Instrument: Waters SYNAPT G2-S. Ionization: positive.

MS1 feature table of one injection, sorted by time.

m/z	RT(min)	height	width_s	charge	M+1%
244.095	4.52	5.6e2	35	-	-
159.081	4.52	5.4e2	40	-	-
232.097	4.52	3.9e2	28	-	-
147.117	4.58	3.6e3	17	-	-
137.060	4.58	3.5e3	24	-	-
427.194	4.58	3.2e3	20	-	-
211.132	4.58	2.5e3	20	-	-
175.112	4.58	2.4e3	17	-	-
275.125	4.58	2.3e3	28	-	-
469.203	4.58	1.7e3	17	-	-
175.074	4.58	1.6e3	17	-	-
165.127	4.58	1.5e3	17	-	-
461.104	4.58	1.0e3	37	-	-
123.117	4.58	5.7e2	45	-	-
195.065	4.58	3.4e2	44	-	-
387.161	4.66	2.4e3	23	-	-
193.085	4.66	1.4e3	25	-	-
193.132	4.66	7.4e2	36	-	-
271.205	4.66	7.1e2	32	-	-
235.133	4.71	2.5e3	25	-	-
316.210	4.71	1.9e3	20	-	-
141.070	4.71	1.7e3	20	-	-
407.130	4.71	9.7e2	12	-	-
311.183	4.71	6.4e2	23	-	-
250.900	4.71	4.7e2	77	-	-
184.885	4.71	3.3e2	43	-	-
147.044	4.71	3.1e2	15	-	-
223.907	4.79	7.2e2	141	-	-
209.928	4.79	6.0e2	68	-	-
117.959	4.79	4.3e2	69	-	-
545.785	4.79	3.8e2	20	-	-
299.139	4.79	2.7e2	33	-	-
137.988	4.85	3.3e3	211	-	-
231.101	4.85	2.4e3	16	-	-
190.933	4.85	1.7e3	125	-	-
486.231	4.85	1.4e3	20	-	-
229.086	4.85	1.3e3	16	-	-
187.112	4.85	1.3e3	25	-	-
167.917	4.85	8.0e2	89	-	-
302.104	4.85	5.5e2	23	-	-
145.930	4.85	3.8e2	48	-	-
121.065	4.91	3.3e3	15	-	-
411.160	4.91	2.9e3	15	-	-
283.165	4.91	2.0e3	28	-	-
411.198	4.91	1.5e3	23	-	-
136.931	4.91	1.1e3	68	-	-
117.935	4.91	9.9e2	170	-	-
130.966	4.91	8.4e2	145	-	-
405.116	4.91	7.7e2	41	-	-
237.934	4.91	6.3e2	40	-	-
181.933	4.91	5.5e2	76	-	-
476.248	4.91	5.0e2	23	-	-
278.104	4.91	4.8e2	25	-	-
156.042	4.91	4.2e2	28	-	-
116.951	4.91	3.4e2	61	-	-
180.102	4.99	1.9e3	16	-	-
392.128	4.99	1.8e3	28	-	-
471.182	4.99	1.7e3	28	-	-
361.197	4.99	1.4e3	20	-	-
305.186	4.99	1.3e3	48	-	-
425.179	4.99	5.6e2	28	-	-
214.918	4.99	3.9e2	35	-	-
487.155	4.99	3.1e2	21	-	-
187.148	4.99	2.6e2	15	-	-
457.202	5.05	2.7e3	16	-	-
247.133	5.05	2.3e3	28	-	-
191.107	5.05	1.8e3	21	-	-
307.115	5.05	1.7e3	16	-	-
149.096	5.05	1.5e3	21	-	-
141.959	5.05	1.1e3	166	-	-
112.956	5.05	8.8e2	162	-	-
192.949	5.05	6.4e2	60	-	-
131.950	5.05	5.1e2	68	-	-
120.081	5.05	3.9e2	53	-	-
283.085	5.13	2.1e3	16	-	-
445.109	5.13	1.9e3	12	-	-
289.101	5.13	1.9e3	25	-	-
137.060	5.13	1.5e3	16	-	-
427.155	5.13	1.5e3	21	-	-
371.221	5.13	1.3e3	20	-	-
298.049	5.13	1.2e3	16	-	-
121.101	5.13	1.2e3	21	-	-
449.141	5.13	1.0e3	28	-	-
245.894	5.13	8.0e2	53	-	-
167.107	5.13	7.4e2	23	-	-
221.081	5.13	6.4e2	40	-	-
309.083	5.13	3.3e2	25	-	-
138.055	5.13	3.0e2	23	-	-
385.145	5.18	2.9e3	20	-	-
181.086	5.18	2.7e3	20	-	-
126.971	5.18	1.3e3	199	-	-
159.957	5.18	1.1e3	178	-	-
144.992	5.18	9.5e2	157	-	-
360.237	5.18	9.0e2	15	-	-
158.961	5.18	8.9e2	165	-	-
263.088	5.18	8.0e2	31	-	-
208.944	5.18	7.6e2	145	-	-
114.971	5.18	7.3e2	153	-	-
196.912	5.18	6.3e2	31	-	-
307.860	5.18	2.9e2	33	-	-
285.074	5.26	1.4e3	28	-	-
268.910	5.26	1.3e3	125	1	24
191.941	5.26	5.7e2	53	-	-
138.989	5.26	3.8e2	44	-	-
199.181	5.26	3.7e2	40	-	-
309.180	5.26	3.3e2	32	-	-
102.013	5.26	3.0e2	48	-	-
239.089	5.26	2.3e2	31	-	-
253.195	5.32	3.4e3	20	-	-
113.964	5.32	2.4e3	211	-	-
233.078	5.32	1.8e3	28	-	-
151.922	5.32	1.1e3	133	-	-
493.165	5.32	1.1e3	25	-	-
305.147	5.32	1.0e3	20	-	-
277.142	5.38	2.9e3	12	-	-
370.221	5.38	1.8e3	25	-	-
236.938	5.38	9.5e2	116	-	-
218.928	5.38	8.9e2	85	-	-
209.939	5.38	7.5e2	68	-	-
567.297	5.38	7.5e2	28	-	-
309.129	5.38	6.2e2	16	-	-
361.160	5.38	5.8e2	45	-	-
223.094	5.46	2.6e3	28	-	-
328.211	5.46	2.4e3	16	-	-
171.149	5.46	6.4e2	65	-	-
179.065	5.46	4.4e2	28	-	-
123.080	5.51	3.1e3	12	1	12
149.060	5.51	2.5e3	57	-	-
297.167	5.51	2.4e3	28	-	-
175.075	5.51	1.9e3	12	-	-
107.049	5.51	1.5e3	25	-	-
316.211	5.51	1.4e3	49	-	-
209.153	5.51	5.0e2	56	-	-
115.054	5.59	3.4e3	17	-	-
229.122	5.59	2.8e3	12	-	-
137.096	5.59	2.2e3	17	-	-
203.106	5.59	2.1e3	17	-	-
245.095	5.59	1.6e3	32	-	-
445.147	5.59	1.1e3	20	-	-
153.022	5.59	4.7e2	28	-	-
115.039	5.59	4.7e2	28	-	-
239.059	5.65	1.3e3	28	-	-
191.070	5.65	1.3e3	17	-	-
589.309	5.73	2.8e3	20	-	-
329.137	5.73	1.3e3	40	-	-
142.966	5.73	1.0e3	48	-	-
410.150	5.73	8.3e2	25	-	-
313.164	5.79	2.7e3	20	-	-
425.140	5.79	2.3e3	32	-	-
167.071	5.79	1.7e3	29	-	-
517.226	5.79	7.3e2	28	-	-
231.101	5.85	2.8e3	15	-	-
180.102	5.85	2.8e3	44	-	-
269.136	5.85	1.9e3	24	-	-
223.132	5.85	1.6e3	41	-	-
415.156	5.85	9.5e2	25	-	-
173.078	5.85	7.1e2	49	-	-
283.151	5.93	3.1e3	25	-	-
157.101	5.99	3.7e3	17	-	-
183.117	5.99	3.6e3	12	-	-
143.086	5.99	3.6e3	17	-	-
155.086	5.99	3.3e3	20	-	-
197.132	5.99	3.0e3	25	-	-
267.174	5.99	2.8e3	25	-	-
201.127	5.99	2.8e3	62	-	-
211.148	5.99	2.6e3	46	-	-
467.187	5.99	2.6e3	32	-	-
205.086	5.99	2.4e3	17	-	-
129.068	5.99	2.4e3	58	-	-
172.976	5.99	2.3e3	83	-	-
185.132	5.99	2.1e3	63	-	-
213.128	5.99	2.0e3	54	-	-
209.116	5.99	1.9e3	32	-	-
152.062	5.99	1.7e3	42	-	-
309.187	5.99	1.7e3	32	-	-
153.069	5.99	1.6e3	49	-	-
165.070	5.99	1.5e3	49	-	-
309.131	5.99	1.5e3	20	-	-
276.127	5.99	1.3e3	17	-	-
181.101	5.99	1.3e3	25	-	-
383.130	5.99	1.3e3	37	-	-
203.107	6.07	3.7e3	25	-	-
229.123	6.07	3.3e3	37	-	-
123.081	6.07	3.1e3	21	-	-
217.122	6.07	2.8e3	21	-	-
427.156	6.07	2.3e3	22	-	-
175.075	6.07	2.0e3	12	-	-
369.151	6.07	1.7e3	20	-	-
168.081	6.07	7.3e2	25	-	-
141.983	6.07	6.8e2	69	-	-
397.185	6.13	1.4e3	17	-	-
185.116	6.13	1.0e3	32	-	-
319.152	6.13	8.1e2	25	-	-
117.070	6.21	3.6e3	41	-	-
119.086	6.21	3.5e3	75	-	-
377.193	6.21	3.0e3	33	-	-
345.204	6.21	1.9e3	54	-	-
344.189	6.21	1.7e3	46	-	-
179.069	6.21	1.6e3	41	-	-
363.178	6.27	3.7e3	24	-	-
